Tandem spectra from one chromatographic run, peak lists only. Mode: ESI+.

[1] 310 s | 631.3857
major: 469.3263	629.3311. moderate: 209.1238	215.0712	285.0917	288.9017	311.2116	322.0912	327.1334	337.1787	349.2187	376.8751	384.1311	423.3250	464.1779	466.2616	470.3304	525.2785	558.0840	580.3205	611.3193	629.2611.

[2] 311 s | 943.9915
major: 943.9982. moderate: 274.0727	321.2672	335.2174	342.1164	364.9040	417.1424	482.0466	488.7303	497.1512	526.5882	581.2960	606.9112	620.2814	620.8353	624.2052	625.1776	669.1181	675.3157	868.3116	901.9344	940.5840.

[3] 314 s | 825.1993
major: 191.0314	235.0612	257.0916	287.0546	288.0578	299.0942	300.0530	326.0290	337.1100	395.2023	423.8079	445.0556	467.0093	485.3036	505.0074	559.0318	563.0852	594.8589	701.2838	722.2167	805.1260	822.0109.

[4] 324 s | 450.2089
major: 390.1850	450.2079. moderate: 188.1370	193.1198	194.1320	201.1626	203.1800	206.1540	211.1493	215.1058	231.0545	258.1532	267.1787	283.2496	291.1278	295.0758	330.1663	380.2243	391.1967	415.2292	434.8295	448.3136.

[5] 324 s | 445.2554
major: 188.1460. moderate: 189.1480	238.9714	245.0698	247.1632	253.1917	258.1752	264.1860	269.1558	285.0799	373.0971	377.0368	382.0543	415.2339	445.2505. minor: 179.1459	211.1096	241.1480	247.1246	342.2215	357.2232	390.2031.

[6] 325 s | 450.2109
major: 390.1888. moderate: 188.1437	319.1163	330.1664	391.1899	450.2154. minor: 187.0794	201.1287	241.1168	249.0160	269.0148	285.0898	296.1164	299.1848	305.1726	313.0475	345.0609	352.2386	359.1288	367.1950	377.8412	397.3123.

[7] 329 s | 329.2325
major: 329.2286. moderate: 220.7915	232.9689	255.2114	286.2077	311.1848	314.2092	327.1619. minor: 161.0977	188.0765	232.7939	233.0495	311.2353.

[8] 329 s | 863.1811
major: 355.0767	561.1364. moderate: 295.0499	337.2185	415.0945	422.1660	442.6772	452.1938	459.0998	479.9668	501.1009	501.1495	537.0011	562.1366	566.5826	585.2269	651.3212	659.7918	724.1533	783.1360	784.4297	863.1833.

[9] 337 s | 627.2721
major: 523.2696	567.2487	568.2671	609.2731. moderate: 185.1353	245.1515	253.1898	301.2173	447.1908	447.3638	448.2038	479.2802	495.2737	503.3452	507.2181	524.2805	538.2599	540.2718	583.2863	584.3010	620.8877	627.2692.

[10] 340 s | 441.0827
major: 343.0147	361.0213	379.0325. moderate: 324.9953	325.1343	331.0104	344.0156	349.0271	362.0235	380.0314. minor: 175.1106	221.1394	232.9252	235.0149	267.1775	312.9968	341.0102	360.0172	421.0628	421.3208	437.0323	438.3587.

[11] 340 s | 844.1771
major: 561.1360. moderate: 355.0775	539.1573	562.1378. minor: 316.1024	356.0877	415.0993	501.1150	502.1178	524.6955	540.1614	563.1329	598.0688	765.2109	787.1591	803.1217	804.1314	805.1312	821.1358	822.1343	822.1633	823.1528.

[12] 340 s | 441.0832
major: 325.0010	343.0175	361.0258	379.0305. moderate: 257.2297	269.1927	277.1844	327.0114	331.0038	337.1116	349.0266	362.0287	380.0334	439.2740. minor: 215.1823	265.1628	281.1492	321.2184	351.0291	355.0104	371.9758	393.3249.

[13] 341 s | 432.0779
major: 361.0224	379.0347. moderate: 325.0031	343.0106	344.0206. minor: 191.1383	230.0557	257.0409	259.1930	275.0980	291.1880	303.0305	311.0290	312.9949	325.9990	327.2339	330.1227	349.0294	362.0274	363.0425	395.2617	396.3022.

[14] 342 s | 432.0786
major: 343.0104	361.0237	379.0307. moderate: 221.1340	241.0389	249.0779	278.2211	281.9700	283.1644	305.1495	309.2613	324.9992	326.0065	347.1231	359.2151	362.0262	379.2921	383.0386	384.2110	395.3668	397.0568	427.0220.

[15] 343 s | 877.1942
major: 561.1346. moderate: 355.0729	356.1049	387.1913	415.0997	562.1453	877.1956. minor: 207.1392	310.0414	400.1407	409.1807	450.7300	473.9171	501.1146	562.0400	563.1444	633.3265	678.3069	713.1331	734.0620	840.3655	874.4943.

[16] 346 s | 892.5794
major: 803.1168	863.1526. moderate: 261.1970	279.2256	315.0910	327.0111	347.1090	361.1468	387.3200	411.2002	505.0688	561.1649	569.0879	593.2978	600.0148	614.2974	678.1088	708.0123	830.3377	837.0473	860.9872	864.2513.

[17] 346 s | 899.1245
major: 325.2777	803.1311	863.1574	864.1525. moderate: 251.0914	326.2895	509.3069	539.1522	657.1030	670.7878	690.8389	718.1223	759.7703	772.2158	783.3168	804.1212	812.0187	821.1372	847.1877	865.1806	881.1678	897.4031.

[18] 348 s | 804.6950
major: 437.1909. moderate: 209.0724	215.1458	255.0703	287.0548	288.1584	355.2264	370.3043	387.3270	415.2059	419.1591	438.1987	450.2184	506.9893	516.1044	517.2819	568.0493	671.2277	717.3749	739.3228	771.2341	784.9638.

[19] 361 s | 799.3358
major: 739.3160	799.3401. moderate: 233.1109	262.9659	270.0930	287.2151	311.1990	331.0052	336.1030	367.0758	404.1624	411.2563	440.3523	468.3151	498.1919	512.7264	599.2634	614.1476	625.2811	679.2938	695.0021	772.1307.

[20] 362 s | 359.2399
major: 359.2363. moderate: 181.0995	188.9162	211.0206	213.1632	221.1134	239.0217	248.9530	283.1842	307.1972	308.0363	339.2249	339.2476	353.2089. minor: 199.1207	225.1243	323.2288	357.1737.

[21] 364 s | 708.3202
major: 648.2941	708.3252. moderate: 266.1953	563.4974	588.2853	589.2910	649.3005. minor: 180.0863	323.1191	337.1129	381.1315	393.1821	408.2281	410.0730	451.1783	473.2004	492.3283	528.2618	590.2793	650.3040	668.9736	670.2034.

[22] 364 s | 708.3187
major: 381.1286	648.2964	708.3197. moderate: 209.0877	237.1456	266.1904	518.2216	588.2731	627.0573	629.7363	649.2944. minor: 169.1026	304.1121	321.0428	371.2556	451.0674	457.2372	528.6179	602.3388	651.2991	653.4041	690.3854.

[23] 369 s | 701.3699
major: 701.3668. moderate: 194.0802	202.8535	216.2013	217.0844	266.2038	316.8945	399.2336	416.9669	449.1662	449.6963	461.2452	469.2699	533.8494	539.3525	563.5009	598.2364	699.2823. minor: 169.1004	340.1476	594.2325	634.0497.

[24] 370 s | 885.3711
major: 885.3743. moderate: 341.2345	342.1750	429.0697	484.2015	485.2372	489.7193	505.2150	505.2862	541.2689	543.2014	545.0553	603.3039	613.2260	624.9512	640.0818	706.6399	714.0011	756.5217	825.3493	846.0315	847.2497.

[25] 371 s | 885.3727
major: 885.3728. moderate: 302.1518	310.0999	310.2243	325.1773	327.3022	365.2599	367.1327	417.1278	554.3210	610.2260	635.3729	645.6614	674.7872	825.3718	826.3593	883.4471. minor: 329.1780	523.2679	786.3724	825.4370	869.3824.

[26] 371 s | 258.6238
major: 183.1147	192.9615	210.9702	223.1089	228.9870	231.0061	241.0710	256.2562. moderate: 140.9770	174.9441	220.9471	249.0127.

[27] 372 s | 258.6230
major: 192.9552	228.9812. moderate: 173.1329	202.0465	210.9705	215.0628	220.9565	229.0200	246.9883	256.2677. minor: 229.9592.

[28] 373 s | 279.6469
major: 240.0993. moderate: 181.0264	184.0727	241.1004. minor: 166.0607	192.9651	225.1076	229.0767	232.1781	236.9891	240.0263	242.1124	243.1231	244.0292	244.0891	254.9896	258.0494	259.1324	261.0674	271.1739	272.9999.

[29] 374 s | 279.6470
major: 184.0761	240.1020. moderate: 181.0250	185.0773	221.1059	228.9767	229.9845	241.0989	244.0280	254.9935	257.1034	258.1085. minor: 196.0543	200.8011	205.1933	210.0897	210.9707	224.1085	225.0770	255.9942	258.0442	270.1044.

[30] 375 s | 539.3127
major: 337.2726	483.2470. moderate: 185.1351	205.0397	233.1119	240.0979	241.1112	261.1127	299.0808	337.1991	338.2745	339.2847	358.1210	378.1313	424.2557	455.1176	481.2422	483.3427	484.2507	485.3448	495.3358	498.4922.

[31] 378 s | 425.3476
major: 425.3511. moderate: 175.1210	366.2942	408.3172	409.3251. minor: 185.0973	258.9145	267.0857	283.1698	296.9695	320.2980	321.2158	322.2997	346.3217	348.3084	364.3310	365.3160	366.3389	367.3022	381.3145	389.1662	407.2946.

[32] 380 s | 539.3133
major: 483.2484. moderate: 502.3290. minor: 206.0583	240.0991	263.2396	280.1453	319.1880	337.2690	371.6931	439.2192	473.1978	474.2010	475.1999	484.2506	499.1986	500.2162	502.2596	503.3341	509.7771	510.7971	537.3069	539.3151.

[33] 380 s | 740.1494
major: 240.1010	280.1447	281.1535	305.1584	337.2068	455.2092	542.3226	618.2462	622.7021	737.4941. moderate: 205.0126	271.1388	287.0527	349.2481	355.2536	369.2021	473.1968	526.0179	596.2688	664.3567	671.1282	738.5012.

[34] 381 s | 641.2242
major: 509.1809	554.2193	641.2253. moderate: 483.2323	496.1985	510.2370	520.2062	555.2104	556.2140	569.2448	581.1993	582.2140	613.2155. minor: 180.9607	185.1311	210.1785	319.0135	368.1740	481.2507	515.2139	519.1913	610.0342.

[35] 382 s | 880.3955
major: 880.3907. moderate: 820.3678	821.3735. minor: 184.0700	202.1028	235.1456	321.2075	340.6803	379.2535	448.1812	495.1489	520.3328	560.1886	625.2466	666.3140	671.0244	673.4111	682.1984	686.1636	760.3338	780.3920	783.3312.

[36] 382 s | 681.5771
major: 385.3018	386.3048	403.3100	681.5867. moderate: 203.1449	210.1110	247.0707	293.0604	301.2200	315.1182	315.1927	338.6641	349.2803	350.2945	367.3082	399.2388	411.3789	479.0054	508.2981	563.5069	569.8633	679.4177.

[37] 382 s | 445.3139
major: 445.3162. minor: 182.0839	190.1634	239.0402	240.1388	245.1578	246.9853	273.9393	290.9447	299.2038	305.1388	309.2139	325.0453	345.1422	355.2029	361.0196	364.1454	365.2843	366.7796	381.2470	416.2409	443.2232.

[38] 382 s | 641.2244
major: 187.1081	231.1752	238.1781	256.1915	307.2029	325.2195	376.2260	394.2330	483.3125	509.1900	554.2132. moderate: 210.1865	239.1823	256.1227	297.2206	412.2486	429.2780	510.1772	537.2079	542.2155	550.1913	580.3422.

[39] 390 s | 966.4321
major: 966.4282. moderate: 433.2297	906.4133	907.4236. minor: 192.0946	193.1295	293.0799	313.2709	337.1675	364.2426	366.2010	439.0016	449.1917	515.3325	563.3320	575.9555	577.2306	592.3340	643.1713	748.0934	755.4679	798.2513.

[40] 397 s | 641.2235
major: 519.1940	537.2118	554.2162	555.2197	563.2051	579.2631	581.2089	581.2706	609.2693	623.2115	639.2769. moderate: 386.2235	409.2377	508.1919	520.2001	521.2068	539.2286	549.2460	589.1995	623.2566	624.2106	641.2195.

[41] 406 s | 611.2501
major: 551.2314	609.2682	611.2514. minor: 250.9697	253.0734	268.8040	317.1383	341.2107	368.6779	433.2082	447.3241	475.2192	501.2916	507.0632	507.2165	510.1997	523.2456	549.2559	551.6022	552.2249	579.2566	592.2443.

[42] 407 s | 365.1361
major: 365.1359. moderate: 239.0773	284.2929. minor: 178.0805	200.0668	200.9616	206.1944	224.2044	244.1099	267.1727	281.1861	284.2294	331.2255	335.2039	337.1978.

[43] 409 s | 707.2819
major: 365.1371	563.5054. moderate: 218.0432	248.1208	252.1282	263.1220	295.2752	336.2734	366.1461	380.9980	429.1266	464.2151	470.4888	493.2186	507.2723	564.5107	565.5229	567.2747	574.2168	578.3774	592.0525	705.3005.

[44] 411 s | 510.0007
major: 184.0762	339.2915	395.4829. moderate: 238.7913	255.1790	265.2632	275.0854	279.0970	311.0733	313.2712	327.2866	340.2834	357.8046	363.0573	372.8599	385.2502	389.2441	409.3213	460.1936	477.2961	493.1417	493.2894.

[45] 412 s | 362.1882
major: 362.1921. moderate: 217.0901	246.1341	280.1216. minor: 190.0917	209.1161	233.1094	244.1186	245.1113	247.1382	266.0772	270.1221	294.0963	296.1114	318.2783.

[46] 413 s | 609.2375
major: 549.2167	549.2507	581.2390. moderate: 477.2230	493.2314	505.2205	521.2097	550.2533	551.2213	565.2387	582.2506. minor: 279.2291	337.2119	362.8171	389.2320	411.1544	531.2479	553.2461	580.2302	583.2444	593.2390	607.2128.

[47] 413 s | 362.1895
major: 362.1881. moderate: 201.1278	232.1116	243.0111	246.1214	262.0969	266.0824	275.0719	325.2050. minor: 245.1171	271.1366	276.9687	283.0965	295.1049	327.2249	343.1425	346.1183.

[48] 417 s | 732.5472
major: 589.5147. moderate: 184.0747	224.1421	233.2221	308.1991	311.2659	330.0220	340.3050	369.2318	385.2299	391.7361	417.2160	431.1737	440.1010	450.1808	504.2870	590.5380	590.5649	615.4199	676.3629	677.5077	702.8034.

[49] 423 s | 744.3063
major: 520.2419	592.2666	603.5362	744.2981. moderate: 521.2465	560.2370	571.4643	591.2595	593.2684	604.5353. minor: 236.1170	369.6774	457.1907	492.2417	493.2578	519.2408	531.2305	559.2361	573.7111	605.5391	686.3808	722.4820.

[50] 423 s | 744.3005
major: 592.2691	603.5392	744.3065. moderate: 199.0997	245.1387	255.1379	297.0818	302.0851	340.7090	341.1219	389.1008	520.2469	539.0093	541.4332	575.2938	604.5513	672.2784	709.2206	725.4565	725.5237	726.5349	741.4428.

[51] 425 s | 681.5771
major: 349.2862	367.2989	385.3066	386.3072	681.5823. moderate: 180.1386	184.0719	235.2082	321.2875	339.2971	350.2772	351.2929	368.2841	369.2814	403.3188	404.3130	411.3549	563.5079	596.2278	597.2631	664.5670	679.4327.

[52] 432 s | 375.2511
major: 375.2504. moderate: 276.0895	295.0986	310.1373	315.1453	319.6848	336.0916	343.0341	373.2328. minor: 221.0584	321.1657.

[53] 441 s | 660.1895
major: 597.1620	598.1660	599.1628. moderate: 535.2325	600.1660	629.1514	629.1834	630.1461. minor: 496.1058	524.1395	525.1431	527.1454	530.2223	542.1595	563.5089	569.1780	574.2151	601.1683	628.1443	630.2065	631.1513	657.1910.

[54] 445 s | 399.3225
major: 188.1288	191.1712	196.9577	205.1991	241.0729	256.2576	271.2480	282.1446	292.2887	296.2032	321.0312	341.2379	357.2286	379.3100	397.3190. moderate: 235.1422.

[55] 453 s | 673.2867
major: 673.2830. moderate: 514.2635	541.2642	555.2775	584.2677	586.2835	610.2393	613.2609	614.2708	620.2169	653.1880. minor: 357.9075	421.1710	505.1753	506.1918	539.2183	567.2161	574.2878	575.5018	597.2676	629.2883	641.2471.

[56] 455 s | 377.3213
major: 377.3185. moderate: 182.1075	183.1180	197.1303	200.1508	216.0903	223.1487	237.1637	251.1735	252.1827	253.1984	265.1104	279.1376	283.2408	295.2365	307.2364	309.0813. minor: 210.0925	252.1107	295.0829	321.1999	375.2520.

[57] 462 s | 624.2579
major: 399.3608	427.3582	536.2366	580.7542	581.2559	594.2443	608.2637	610.2703	621.2379	622.2333. moderate: 351.3018	369.3123	370.3100	381.3522	382.3511	477.2266	578.2214	579.2489	580.2532	594.7522	609.2614	622.0245.

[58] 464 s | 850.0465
major: 808.0045. moderate: 184.0750	808.9962. minor: 213.1276	274.1859	286.9601	299.2572	355.0173	395.2437	479.3252	489.3698	497.3122	514.3222	532.3054	537.2831	731.3929	760.0266	788.4382	790.5191	846.4999	847.5846	848.5308.

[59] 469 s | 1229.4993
major: 607.2521	623.2464	624.2520. moderate: 608.2542	609.2620	625.2676	626.2571	1227.5720. minor: 366.1432	547.2324	549.2462	553.2053	572.2705	577.3549	606.2322	627.2232	629.2314	639.2441	646.2136	681.5815	737.5151	1216.4888.

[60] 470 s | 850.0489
major: 184.0715	807.9992. moderate: 809.0064. minor: 188.1010	243.0261	279.2603	299.2564	328.1027	339.1181	379.2232	523.4672	591.2581	606.2383	640.2676	674.4618	675.9878	676.4480	695.4985	839.8198	846.4637	847.4911	848.4303.

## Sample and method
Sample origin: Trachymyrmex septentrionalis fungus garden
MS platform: maXis
Study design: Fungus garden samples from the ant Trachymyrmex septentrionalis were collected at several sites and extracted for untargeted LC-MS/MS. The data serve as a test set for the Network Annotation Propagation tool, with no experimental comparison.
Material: fungus garden
Extract: dichloromethane/methanol
Method: C18 reversed phase, ESI, maXis Q-TOF
Dataset: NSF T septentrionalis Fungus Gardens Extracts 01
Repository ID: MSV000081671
